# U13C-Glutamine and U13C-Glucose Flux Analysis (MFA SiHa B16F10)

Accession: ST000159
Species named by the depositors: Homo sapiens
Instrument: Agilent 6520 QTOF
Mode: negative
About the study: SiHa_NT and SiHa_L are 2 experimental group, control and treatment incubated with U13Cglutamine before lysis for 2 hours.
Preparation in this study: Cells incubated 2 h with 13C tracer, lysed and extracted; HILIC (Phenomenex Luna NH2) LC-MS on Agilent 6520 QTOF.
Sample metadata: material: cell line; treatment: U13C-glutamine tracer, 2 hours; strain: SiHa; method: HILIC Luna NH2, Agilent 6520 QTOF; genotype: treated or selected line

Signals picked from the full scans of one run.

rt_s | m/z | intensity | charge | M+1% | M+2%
1018 | 587.306 | 1.0e3 | 1 | 51 | -
1019 | 254.960 | 1.6e3 | - | - | -
1019 | 257.926 | 1.0e3 | - | - | -
1019 | 211.077 | 9.8e2 | - | - | -
1020 | 655.109 | 3.0e3 | - | - | -
1020 | 604.069 | 1.9e3 | 1 | 26 | -
1020 | 709.038 | 1.8e3 | - | - | -
1020 | 233.047 | 1.7e3 | - | - | -
1020 | 253.020 | 1.7e3 | - | - | -
1020 | 248.869 | 1.4e3 | - | - | -
1021 | 673.081 | 1.3e3 | - | - | -
1021 | 325.027 | 1.1e3 | - | - | -
1021 | 473.289 | 1.1e3 | - | - | -
1021 | 140.938 | 1.0e3 | - | - | -
1022 | 687.055 | 1.8e3 | - | - | -
1022 | 447.275 | 1.4e3 | - | - | -
1022 | 285.043 | 1.1e3 | - | - | -
1023 | 234.922 | 3.2e3 | - | - | -
1023 | 352.855 | 1.7e3 | 1 | 25 | -
1023 | 240.875 | 1.1e3 | - | - | -
1024 | 141.017 | 3.0e3 | - | - | -
1025 | 275.104 | 1.2e3 | - | - | -
1025 | 638.143 | 1.1e3 | - | - | -
1025 | 208.072 | 1.1e3 | - | - | -
1025 | 656.112 | 1.1e3 | - | - | -
1026 | 338.053 | 9.4e2 | - | - | -
1027 | 192.954 | 1.1e3 | - | - | -
1027 | 238.893 | 1.1e3 | - | - | -
1028 | 195.035 | 1.8e3 | - | - | -
1028 | 364.889 | 9.6e2 | - | - | -
1029 | 330.889 | 1.8e3 | - | - | -
1029 | 230.911 | 9.4e2 | - | - | -
1030 | 152.932 | 1.1e3 | - | - | -
1032 | 208.934 | 2.6e3 | - | - | -
1032 | 370.019 | 1.5e3 | - | - | -
1033 | 311.093 | 1.8e3 | - | - | -
1033 | 354.854 | 1.4e3 | - | - | -
1033 | 146.044 | 1.1e3 | - | - | -
1033 | 143.046 | 1.0e3 | - | - | -
1034 | 396.861 | 2.3e3 | 1 | 33 | -
1035 | 338.890 | 2.5e3 | 1 | 15 | -
1035 | 372.856 | 2.4e3 | 1 | 22 | 56
1035 | 291.033 | 1.9e3 | - | - | -
1035 | 370.861 | 1.7e3 | - | - | -
1035 | 412.824 | 1.3e3 | - | - | -
1035 | 353.048 | 9.7e2 | - | - | -
1035 | 474.836 | 9.6e2 | - | - | -
1036 | 236.903 | 2.3e3 | - | - | -
1036 | 390.858 | 2.3e3 | 1 | 24 | -
1036 | 96.970 | 1.9e3 | - | - | -
1036 | 193.056 | 1.2e3 | - | - | -
1036 | 432.818 | 1.0e3 | - | - | -
1037 | 334.869 | 1.7e3 | - | - | -
1037 | 230.910 | 1.5e3 | - | - | -
1037 | 398.854 | 1.2e3 | - | - | -
1037 | 288.908 | 1.2e3 | - | - | -
1037 | 278.917 | 1.0e3 | - | - | -
1037 | 178.975 | 1.0e3 | - | - | -
1037 | 376.850 | 9.3e2 | - | - | -
1038 | 436.970 | 1.8e3 | - | - | -
1038 | 235.915 | 1.4e3 | - | - | -
1038 | 151.063 | 1.1e3 | - | - | -
1038 | 382.103 | 1.0e3 | - | - | -
1039 | 256.895 | 3.3e3 | - | - | -
1039 | 175.947 | 2.0e3 | - | - | -
1039 | 198.914 | 1.8e3 | - | - | -
1039 | 118.952 | 1.8e3 | - | - | -
1039 | 410.818 | 1.1e3 | - | - | -
1039 | 310.827 | 1.1e3 | - | - | -
1039 | 449.293 | 1.0e3 | - | - | -
1041 | 237.089 | 2.0e3 | - | - | -
1041 | 150.938 | 1.8e3 | - | - | -
1041 | 1033.984 | 1.8e3 | - | - | -
1041 | 335.899 | 1.2e3 | - | - | -
1041 | 227.201 | 9.5e2 | - | - | -
1042 | 290.879 | 1.5e3 | - | - | -
1042 | 275.100 | 1.4e3 | - | - | -
1042 | 276.883 | 1.3e3 | - | - | -
1042 | 394.842 | 1.0e3 | - | - | -
1043 | 208.069 | 9.4e2 | - | - | -
1044 | 230.914 | 1.2e3 | - | - | -
1044 | 410.813 | 9.6e2 | - | - | -
1045 | 332.848 | 1.9e3 | - | - | -
1045 | 271.099 | 1.6e3 | - | - | -
1045 | 338.895 | 1.4e3 | - | - | -
1045 | 368.831 | 9.5e2 | - | - | -
1048 | 157.123 | 1.1e3 | - | - | -
1048 | 276.877 | 1.0e3 | - | - | -
1049 | 134.928 | 1.7e3 | - | - | -
1050 | 351.859 | 3.0e3 | - | - | -
1050 | 294.869 | 1.5e3 | - | - | -
1050 | 230.909 | 1.3e3 | - | - | -
1051 | 118.938 | 1.7e3 | - | - | -
1052 | 178.893 | 3.0e3 | - | - | -
1053 | 178.895 | 2.8e3 | - | - | -
1053 | 428.836 | 1.7e3 | - | - | -
1053 | 325.008 | 1.1e3 | - | - | -
1053 | 216.867 | 1.1e3 | - | - | -
1054 | 134.895 | 2.7e3 | - | - | -
1055 | 154.884 | 2.5e3 | - | - | -
1055 | 136.892 | 1.2e3 | - | - | -
1055 | 233.049 | 1.1e3 | - | - | -
1055 | 193.909 | 1.0e3 | - | - | -
1056 | 330.894 | 1.5e3 | - | - | -
1056 | 311.996 | 1.2e3 | - | - | -
1056 | 335.904 | 9.9e2 | - | - | -
1057 | 118.932 | 1.6e3 | - | - | -
1058 | 176.981 | 3.2e3 | - | - | -
1059 | 311.991 | 1.2e3 | - | - | -
1059 | 348.855 | 1.2e3 | - | - | -
1059 | 325.005 | 1.2e3 | - | - | -
1060 | 275.881 | 1.4e3 | - | - | -
1060 | 193.905 | 1.1e3 | - | - | -
1061 | 285.078 | 2.0e3 | - | - | -
1061 | 341.036 | 1.0e3 | - | - | -
1061 | 208.073 | 9.9e2 | - | - | -
1062 | 362.051 | 2.5e3 | - | - | -
1062 | 249.018 | 1.8e3 | - | - | -
1062 | 177.043 | 1.6e3 | - | - | -
1062 | 140.938 | 1.2e3 | - | - | -
1062 | 271.881 | 1.0e3 | - | - | -
1063 | 156.986 | 1.5e3 | - | - | -
1064 | 160.893 | 1.0e3 | - | - | -
1065 | 332.855 | 1.5e3 | - | - | -
1066 | 254.957 | 1.6e3 | - | - | -
1067 | 254.888 | 1.9e3 | - | - | -
1067 | 271.884 | 1.0e3 | - | - | -
1068 | 348.850 | 1.1e3 | - | - | -
1069 | 259.920 | 9.6e2 | - | - | -
1070 | 140.938 | 1.1e3 | - | - | -
1071 | 156.988 | 1.6e3 | - | - | -
1071 | 335.903 | 1.2e3 | - | - | -
1072 | 211.076 | 1.1e3 | - | - | -
1072 | 235.180 | 9.6e2 | - | - | -
1072 | 289.062 | 9.4e2 | - | - | -
1073 | 193.905 | 1.0e3 | - | - | -
1074 | 188.907 | 2.6e3 | - | - | -
1074 | 272.094 | 9.8e2 | - | - | -
1074 | 261.126 | 9.7e2 | - | - | -
1075 | 308.078 | 1.1e3 | - | - | -
1077 | 234.920 | 3.1e3 | - | - | -
1077 | 310.898 | 3.0e3 | - | - | -
1077 | 330.895 | 1.5e3 | - | - | -
1077 | 196.990 | 1.3e3 | - | - | -
1077 | 308.073 | 9.7e2 | - | - | -
1078 | 59.016 | 2.9e3 | - | - | -
1078 | 265.148 | 1.3e3 | - | - | -
1079 | 880.022 | 3.2e3 | - | - | -
1079 | 691.976 | 2.7e3 | - | - | -
1079 | 1030.016 | 2.3e3 | - | - | -
1079 | 1176.235 | 1.9e3 | - | - | -
1079 | 208.070 | 1.3e3 | - | - | -
1079 | 275.105 | 1.3e3 | - | - | -
1079 | 293.894 | 1.2e3 | - | - | -
1080 | 177.042 | 1.3e3 | - | - | -
1080 | 271.097 | 1.2e3 | - | - | -
1081 | 293.890 | 1.7e3 | - | - | -
1081 | 461.290 | 1.3e3 | - | - | -
1081 | 196.993 | 1.3e3 | - | - | -
1081 | 211.914 | 1.0e3 | - | - | -
1082 | 475.303 | 1.2e3 | - | - | -
1082 | 312.981 | 9.8e2 | - | - | -
1082 | 308.880 | 9.5e2 | - | - | -
1084 | 254.958 | 1.3e3 | - | - | -
1084 | 332.853 | 1.3e3 | - | - | -
1085 | 257.925 | 1.4e3 | - | - | -
1085 | 285.045 | 1.2e3 | - | - | -
1085 | 432.265 | 1.1e3 | - | - | -
1085 | 412.823 | 9.4e2 | - | - | -
1086 | 370.860 | 1.4e3 | - | - | -
1086 | 335.899 | 1.3e3 | - | - | -
1086 | 178.898 | 1.1e3 | - | - | -
1086 | 152.931 | 9.6e2 | - | - | -
1087 | 236.863 | 2.1e3 | - | - | -
1087 | 190.900 | 1.2e3 | - | - | -
1087 | 459.309 | 1.1e3 | - | - | -
1087 | 211.079 | 9.9e2 | - | - | -
1088 | 152.935 | 9.8e2 | - | - | -
1088 | 271.884 | 9.8e2 | - | - | -
1089 | 253.018 | 1.6e3 | - | - | -
1089 | 312.979 | 1.5e3 | - | - | -
1089 | 285.097 | 1.3e3 | - | - | -
1090 | 335.903 | 1.3e3 | - | - | -
1091 | 205.036 | 3.0e3 | - | - | -
1091 | 87.010 | 1.1e3 | - | - | -
1091 | 308.076 | 1.0e3 | - | - | -
1091 | 198.955 | 9.4e2 | - | - | -
1093 | 402.995 | 2.9e3 | - | - | -
1093 | 114.019 | 2.7e3 | - | - | -
1093 | 616.982 | 2.4e3 | - | - | -
1093 | 147.028 | 1.6e3 | - | - | -
1093 | 638.964 | 1.6e3 | - | - | -
1093 | 310.989 | 1.0e3 | - | - | -
1093 | 250.960 | 9.9e2 | - | - | -
1094 | 228.974 | 1.7e3 | - | - | -
1094 | 601.008 | 1.6e3 | 1 | 27 | -
1094 | 300.003 | 1.5e3 | - | - | -
1094 | 297.000 | 1.1e3 | - | - | -
1094 | 654.937 | 1.1e3 | - | - | -
1094 | 351.857 | 9.9e2 | - | - | -
